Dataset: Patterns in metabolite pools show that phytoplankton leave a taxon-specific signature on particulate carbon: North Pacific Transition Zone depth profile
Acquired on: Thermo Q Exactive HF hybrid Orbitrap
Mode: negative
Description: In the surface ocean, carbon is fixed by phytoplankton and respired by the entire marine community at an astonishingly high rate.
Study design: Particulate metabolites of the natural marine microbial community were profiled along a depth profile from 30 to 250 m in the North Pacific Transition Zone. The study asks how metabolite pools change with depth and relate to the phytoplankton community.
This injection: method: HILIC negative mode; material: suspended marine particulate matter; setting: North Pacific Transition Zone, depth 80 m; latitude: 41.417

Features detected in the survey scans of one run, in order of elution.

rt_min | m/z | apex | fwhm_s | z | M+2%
20.49 | 134.985 | 9.1e4 | 5 | - | -
20.51 | 66.009 | 2.9e5 | 15 | - | -
20.51 | 95.024 | 2.8e5 | 6 | - | -
20.51 | 110.035 | 2.5e5 | 24 | - | -
20.51 | 60.979 | 2.4e5 | 8 | - | -
20.51 | 114.019 | 1.7e5 | 19 | - | -
20.51 | 61.005 | 1.6e5 | 11 | - | -
20.51 | 177.078 | 1.4e5 | 12 | - | -
20.51 | 140.046 | 1.0e5 | 10 | - | -
20.52 | 107.024 | 3.1e5 | 6 | - | -
20.52 | 121.051 | 2.9e5 | 13 | - | -
20.52 | 159.067 | 2.6e5 | 18 | - | -
20.52 | 96.008 | 1.4e5 | 10 | - | -
20.52 | 112.985 | 1.1e5 | 5 | - | -
20.52 | 116.024 | 1.1e5 | 6 | - | -
20.52 | 146.072 | 1.1e5 | 5 | - | -
20.54 | 65.013 | 3.9e5 | 13 | - | -
20.54 | 125.035 | 2.2e5 | 14 | - | -
20.54 | 202.074 | 1.1e5 | 11 | - | -
20.54 | 226.054 | 1.1e5 | 7 | - | -
20.55 | 138.067 | 1.8e5 | 7 | - | -
20.55 | 69.008 | 1.5e5 | 5 | - | -
20.55 | 74.024 | 1.5e5 | 26 | - | -
20.57 | 186.078 | 1.6e5 | 11 | - | -
20.58 | 125.899 | 4.0e5 | 53 | - | -
20.58 | 175.062 | 2.6e5 | 17 | - | -
20.58 | 157.051 | 2.6e5 | 17 | - | -
20.58 | 119.024 | 1.7e5 | 17 | - | -
20.58 | 152.046 | 1.2e5 | 16 | - | -
20.58 | 116.906 | 1.1e5 | 12 | - | -
20.61 | 189.078 | 1.5e5 | 15 | - | -
20.63 | 85.028 | 7.6e4 | 6 | - | -
20.64 | 123.055 | 2.6e5 | 28 | - | -
20.64 | 134.960 | 1.0e5 | 10 | - | -
20.66 | 150.950 | 1.2e5 | 7 | - | -
20.67 | 61.027 | 3.4e5 | 30 | - | -
20.67 | 117.018 | 1.5e5 | 22 | - | -
20.67 | 96.008 | 1.1e5 | 8 | - | -
20.67 | 149.962 | 9.0e4 | 5 | - | -
20.69 | 60.974 | 2.0e5 | 32 | - | -
20.69 | 172.976 | 8.5e4 | 6 | - | -
20.72 | 186.078 | 1.1e5 | 6 | - | -
20.72 | 156.000 | 1.0e5 | 6 | - | -
20.73 | 162.976 | 1.0e5 | 14 | - | -
20.75 | 114.019 | 1.0e5 | 5 | - | -
20.79 | 118.903 | 1.3e5 | 21 | - | -
20.81 | 61.009 | 2.1e5 | 16 | - | -
20.81 | 226.054 | 1.5e5 | 17 | - | -
20.81 | 129.091 | 1.1e5 | 23 | - | -
20.84 | 159.067 | 1.7e5 | 13 | - | -
20.84 | 90.009 | 1.6e5 | 7 | - | -
20.84 | 149.046 | 1.5e5 | 15 | - | -
20.84 | 125.035 | 1.4e5 | 12 | - | -
20.84 | 100.039 | 1.3e5 | 24 | - | -
20.84 | 93.008 | 1.2e5 | 7 | - | -
20.85 | 177.078 | 1.5e5 | 22 | - | -
20.87 | 88.003 | 1.4e5 | 16 | - | -
20.88 | 61.009 | 2.5e5 | 10 | - | -
20.88 | 60.979 | 1.7e5 | 24 | - | -
20.88 | 133.040 | 9.7e4 | 7 | - | -
20.88 | 133.059 | 7.3e4 | 7 | - | -
20.90 | 61.010 | 1.7e5 | 7 | - | -
20.93 | 112.998 | 8.6e4 | 9 | - | -
20.94 | 61.004 | 2.7e5 | 11 | - | -
20.94 | 111.019 | 1.7e5 | 5 | - | -
20.96 | 227.522 | 1.8e5 | 5 | - | -
20.96 | 186.078 | 1.3e5 | 10 | - | -
20.97 | 97.040 | 1.7e5 | 12 | - | -
20.97 | 156.000 | 1.2e5 | 43 | - | -
20.97 | 193.973 | 1.1e5 | 13 | - | -
20.99 | 137.035 | 1.5e5 | 13 | - | -
21.03 | 61.027 | 3.7e5 | 25 | - | -
21.03 | 117.018 | 1.5e5 | 8 | - | -
21.03 | 83.993 | 9.7e4 | 7 | - | -
21.08 | 101.035 | 1.8e5 | 24 | - | -
21.08 | 118.903 | 1.0e5 | 7 | - | -
21.11 | 61.003 | 2.5e5 | 18 | - | -
21.11 | 111.019 | 1.9e5 | 24 | - | -
21.11 | 100.039 | 1.7e5 | 11 | - | -
21.11 | 134.986 | 9.4e4 | 10 | - | -
21.13 | 61.009 | 2.0e5 | 41 | - | -
21.13 | 61.008 | 1.8e5 | 15 | - | -
21.13 | 60.975 | 1.8e5 | 31 | - | -
21.13 | 74.024 | 1.7e5 | 53 | - | -
21.13 | 311.898 | 1.5e5 | 14 | - | -
21.13 | 87.019 | 1.1e5 | 9 | - | -
21.14 | 60.957 | 3.8e5 | 73 | - | -
21.16 | 88.003 | 1.1e5 | 7 | - | -
21.17 | 129.055 | 1.6e5 | 46 | - | -
21.17 | 158.008 | 1.2e5 | 25 | - | -
21.19 | 227.522 | 2.2e5 | 23 | - | -
21.19 | 206.952 | 2.1e5 | 111 | - | -
21.22 | 98.024 | 3.0e5 | 6 | - | -
21.22 | 162.067 | 1.9e5 | 23 | - | -
21.22 | 61.004 | 1.6e5 | 10 | - | -
21.22 | 226.054 | 8.4e4 | 11 | - | -
21.23 | 64.000 | 1.3e5 | 9 | - | -
21.23 | 150.950 | 1.1e5 | 12 | - | -
21.23 | 310.899 | 9.6e4 | 5 | - | -
21.25 | 157.051 | 2.2e5 | 20 | - | -
21.25 | 119.024 | 1.9e5 | 16 | - | -
21.28 | 171.139 | 1.2e5 | 15 | - | -
21.29 | 61.027 | 3.2e5 | 29 | - | -
21.29 | 112.985 | 1.1e5 | 21 | - | -
21.31 | 130.983 | 9.4e4 | 12 | - | -
21.32 | 131.036 | 3.0e5 | 21 | - | -
21.32 | 121.040 | 2.2e5 | 15 | - | -
21.32 | 129.091 | 1.2e5 | 24 | - | -
21.32 | 101.035 | 1.1e5 | 9 | - | -
21.32 | 110.043 | 1.0e5 | 9 | - | -
21.34 | 60.974 | 1.9e5 | 15 | - | -
21.35 | 60.957 | 2.2e5 | 8 | - | -
21.35 | 60.979 | 1.7e5 | 5 | - | -
21.37 | 125.035 | 3.7e5 | 5 | - | -
21.37 | 99.019 | 2.3e5 | 8 | - | -
21.37 | 93.008 | 1.9e5 | 24 | - | -
21.37 | 137.035 | 1.8e5 | 14 | - | -
21.37 | 186.078 | 1.7e5 | 12 | - | -
21.37 | 149.046 | 1.6e5 | 14 | - | -
21.37 | 96.008 | 1.6e5 | 12 | - | -
21.37 | 138.066 | 1.4e5 | 14 | - | -
21.38 | 125.899 | 3.1e5 | 24 | - | -
21.40 | 189.078 | 1.6e5 | 20 | - | -
21.40 | 161.980 | 1.1e5 | 9 | - | -
21.50 | 283.265 | 1.2e5 | 24 | - | -
21.52 | 114.019 | 1.7e5 | 42 | - | -
21.52 | 116.906 | 1.3e5 | 44 | - | -
21.53 | 61.009 | 2.3e5 | 10 | - | -
21.55 | 184.007 | 1.0e5 | 8 | - | -
21.56 | 61.004 | 2.2e5 | 7 | - | -
21.58 | 60.974 | 2.2e5 | 21 | - | -
21.58 | 311.898 | 1.3e5 | 15 | - | -
21.59 | 61.010 | 1.7e5 | 14 | - | -
21.64 | 107.933 | 1.7e5 | 33 | - | -
21.67 | 149.046 | 2.0e5 | 15 | - | -
21.67 | 173.046 | 1.2e5 | 7 | - | -
21.67 | 171.139 | 1.2e5 | 24 | - | -
21.67 | 130.983 | 1.2e5 | 5 | - | -
21.68 | 172.976 | 1.2e5 | 22 | - | -
21.70 | 164.046 | 1.4e5 | 5 | - | -
21.71 | 140.046 | 1.2e5 | 10 | - | -
21.74 | 61.004 | 2.0e5 | 17 | - | -
21.74 | 72.008 | 1.1e5 | 7 | - | -
21.74 | 283.265 | 8.6e4 | 8 | - | -
21.76 | 162.976 | 9.2e4 | 5 | - | -
21.77 | 161.979 | 1.0e5 | 16 | - | -
21.82 | 150.959 | 1.2e5 | 9 | - | -
21.83 | 129.055 | 1.8e5 | 5 | - | -
21.85 | 212.835 | 1.4e5 | 9 | - | -
21.86 | 157.051 | 4.0e5 | 5 | - | -
21.86 | 125.899 | 3.7e5 | 14 | - | -
21.86 | 161.046 | 2.3e5 | 5 | - | -
21.86 | 61.010 | 1.8e5 | 5 | - | -
